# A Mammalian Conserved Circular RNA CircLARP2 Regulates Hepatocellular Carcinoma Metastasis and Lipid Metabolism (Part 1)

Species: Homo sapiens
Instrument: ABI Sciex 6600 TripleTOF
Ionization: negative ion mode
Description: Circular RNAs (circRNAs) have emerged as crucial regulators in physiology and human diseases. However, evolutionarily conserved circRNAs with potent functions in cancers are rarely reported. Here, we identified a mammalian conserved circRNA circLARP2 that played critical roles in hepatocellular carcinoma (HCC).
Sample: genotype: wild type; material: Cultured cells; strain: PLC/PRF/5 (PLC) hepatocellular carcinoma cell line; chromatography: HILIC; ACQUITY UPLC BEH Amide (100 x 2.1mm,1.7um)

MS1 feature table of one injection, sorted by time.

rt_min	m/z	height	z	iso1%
6.29	125.070	2.0e3	-	-
6.29	399.199	1.3e3	-	-
6.29	566.206	1.1e3	-	-
6.30	408.131	5.2e3	-	-
6.30	151.051	3.2e3	1	13
6.30	259.128	2.6e3	-	-
6.30	125.072	2.1e3	-	-
6.30	715.350	1.7e3	1	35
6.30	157.063	1.6e3	-	-
6.31	479.116	5.6e3	-	-
6.31	157.060	1.6e3	-	-
6.33	756.295	5.8e3	-	-
6.33	284.097	2.9e3	-	-
6.33	443.135	2.5e3	-	-
6.33	272.124	2.4e3	-	-
6.33	298.113	2.2e3	-	-
6.33	630.130	2.2e3	-	-
6.33	481.114	2.2e3	-	-
6.33	531.292	2.0e3	-	-
6.33	373.182	1.7e3	-	-
6.33	218.076	1.6e3	-	-
6.33	296.101	1.0e3	-	-
6.34	598.210	9.4e3	1	28
6.34	276.138	3.7e3	-	-
6.34	369.177	3.7e3	1	27
6.34	261.058	3.6e3	-	-
6.34	196.056	3.3e3	-	-
6.34	194.050	2.6e3	-	-
6.34	443.141	2.5e3	-	-
6.34	148.062	2.2e3	-	-
6.34	216.037	1.7e3	-	-
6.34	325.150	1.4e3	-	-
6.34	358.129	1.1e3	-	-
6.34	356.184	1.1e3	-	-
6.34	400.185	1.1e3	-	-
6.34	162.024	1.0e3	-	-
6.35	87.009	9.1e3	1	5
6.35	267.096	8.5e3	-	-
6.35	496.179	7.3e3	1	27
6.35	351.139	6.2e3	-	-
6.35	282.063	4.8e3	-	-
6.35	341.092	4.6e3	-	-
6.35	344.101	4.3e3	-	-
6.35	225.098	4.2e3	-	-
6.35	348.141	4.2e3	-	-
6.35	269.018	3.9e3	-	-
6.35	244.164	3.3e3	-	-
6.35	176.044	3.3e3	-	-
6.35	404.165	3.2e3	-	-
6.35	277.081	3.0e3	1	18
6.35	193.034	2.7e3	-	-
6.35	228.097	2.7e3	-	-
6.35	153.586	2.6e3	-	-
6.35	202.082	2.4e3	-	-
6.35	381.107	2.3e3	-	-
6.35	345.126	2.1e3	-	-
6.35	519.231	2.0e3	-	-
6.35	547.169	1.9e3	1	55
6.35	419.187	1.8e3	-	-
6.35	211.001	1.7e3	-	-
6.35	85.030	1.5e3	-	-
6.35	190.073	1.5e3	-	-
6.35	345.215	1.4e3	-	-
6.35	197.054	1.2e3	-	-
6.35	113.022	1.2e3	-	-
6.35	203.104	1.2e3	-	-
6.35	264.058	1.1e3	-	-
6.35	349.097	1.1e3	-	-
6.35	109.041	1.1e3	-	-
6.35	372.223	1.0e3	-	-
6.36	110.072	9.4e3	-	-
6.36	136.050	7.7e3	-	-
6.36	217.029	7.1e3	-	-
6.36	365.051	6.4e3	-	-
6.36	178.501	6.2e3	-	-
6.36	162.077	5.1e3	-	-
6.36	593.262	3.8e3	1	38
6.36	129.019	3.2e3	-	-
6.36	99.009	2.8e3	-	-
6.36	544.159	2.8e3	-	-
6.36	355.235	2.7e3	-	-
6.36	81.047	2.6e3	-	-
6.36	390.039	2.4e3	-	-
6.36	611.138	2.3e3	-	-
6.36	67.030	2.0e3	-	-
6.36	479.195	1.6e3	-	-
6.36	205.053	1.6e3	-	-
6.36	315.198	1.5e3	-	-
6.36	200.028	1.4e3	-	-
6.36	370.052	1.4e3	-	-
6.36	72.995	1.3e3	-	-
6.36	264.062	1.3e3	-	-
6.36	370.175	1.2e3	-	-
6.36	485.153	1.2e3	-	-
6.37	125.024	7.7e3	-	-
6.37	368.063	7.4e3	-	-
6.37	136.053	6.9e3	-	-
6.37	700.332	3.6e3	1	71
6.37	71.014	3.1e3	-	-
6.37	108.055	1.6e3	-	-
6.37	209.095	1.4e3	-	-
6.37	596.268	1.3e3	-	-
6.38	411.127	3.2e3	-	-
6.38	604.146	2.4e3	-	-
6.38	147.029	2.4e3	-	-
6.38	171.142	1.1e3	-	-
6.38	568.130	1.0e3	-	-
6.39	213.385	8.7e3	-	-
6.39	246.115	6.5e3	-	-
6.39	484.139	5.5e3	-	-
6.39	62.964	3.2e3	-	-
6.39	658.199	2.6e3	1	30
6.39	416.091	2.3e3	-	-
6.39	402.092	2.3e3	-	-
6.39	313.147	1.7e3	-	-
6.39	506.064	1.6e3	-	-
6.39	272.008	1.3e3	-	-
6.39	263.067	1.3e3	-	-
6.39	471.148	1.1e3	-	-
6.39	142.020	1.0e3	-	-
6.41	296.050	3.5e3	-	-
6.41	62.965	3.1e3	-	-
6.41	432.083	1.5e3	-	-
6.41	392.167	1.4e3	-	-
6.41	546.153	1.3e3	-	-
6.41	743.089	1.3e3	-	-
6.41	469.067	1.3e3	-	-
6.42	941.141	5.0e3	-	-
6.42	1178.165	3.2e3	-	-
6.42	280.103	3.2e3	-	-
6.42	1163.203	3.0e3	1	40
6.42	927.168	2.9e3	-	-
6.42	704.098	2.8e3	1	18
6.42	259.100	2.5e3	-	-
6.42	690.129	2.2e3	-	-
6.42	484.078	1.3e3	-	-
6.42	943.130	1.3e3	-	-
6.42	1140.198	1.0e3	-	-
6.43	588.105	3.3e3	-	-
6.43	429.101	3.2e3	-	-
6.43	497.123	1.7e3	-	-
6.43	469.056	1.2e3	-	-
6.43	139.053	1.1e3	-	-
6.43	302.137	1.0e3	-	-
6.44	236.029	3.8e3	-	-
6.44	473.063	1.4e3	-	-
6.44	419.060	1.3e3	-	-
6.44	468.058	1.1e3	-	-
6.45	225.018	1.8e3	-	-
6.46	409.164	4.1e3	1	27
6.46	645.200	2.6e3	-	-
6.47	99.008	5.2e3	-	-
6.47	217.000	2.7e3	-	-
6.47	407.072	1.9e3	-	-
6.47	294.072	1.6e3	-	-
6.47	409.118	1.4e3	-	-
6.47	422.179	1.3e3	-	-
6.48	217.003	2.9e3	-	-
6.48	339.045	2.4e3	-	-
6.48	204.054	1.5e3	-	-
6.48	360.030	1.1e3	-	-
6.48	430.066	1.0e3	-	-
6.49	496.176	8.6e3	1	23
6.49	377.084	2.1e3	-	-
6.49	505.103	1.2e3	-	-
6.49	529.156	1.1e3	-	-
6.50	656.052	4.9e3	1	25
6.50	522.041	2.2e3	-	-
6.50	328.045	1.3e3	-	-
6.52	359.168	6.9e3	1	19
6.52	370.085	5.8e3	-	-
6.52	171.140	1.6e3	-	-
6.53	193.035	5.0e3	-	-
6.53	131.035	4.6e3	-	-
6.53	347.089	2.6e3	1	23
6.53	536.217	1.1e3	-	-
6.54	239.041	7.9e3	1	13
6.54	343.120	3.0e3	1	22
6.54	520.229	3.0e3	-	-
6.54	168.077	1.8e3	-	-
6.54	295.094	1.8e3	-	-
6.54	180.066	1.6e3	-	-
6.54	353.096	1.2e3	-	-
6.55	239.038	7.7e3	1	14
6.55	372.099	1.4e3	-	-
6.55	274.139	1.4e3	-	-
6.55	324.034	1.2e3	-	-
6.55	212.019	1.1e3	-	-
6.55	437.083	1.1e3	-	-
6.55	153.584	1.0e3	-	-
6.56	449.185	3.1e3	-	-
6.56	498.190	2.1e3	-	-
6.56	264.059	1.8e3	-	-
6.56	399.197	1.7e3	-	-
6.56	505.217	1.5e3	1	30
6.56	499.214	1.2e3	-	-
6.56	156.065	1.2e3	-	-
6.57	245.115	5.7e3	1	13
6.57	307.087	1.3e3	-	-
6.58	505.212	1.6e3	1	28
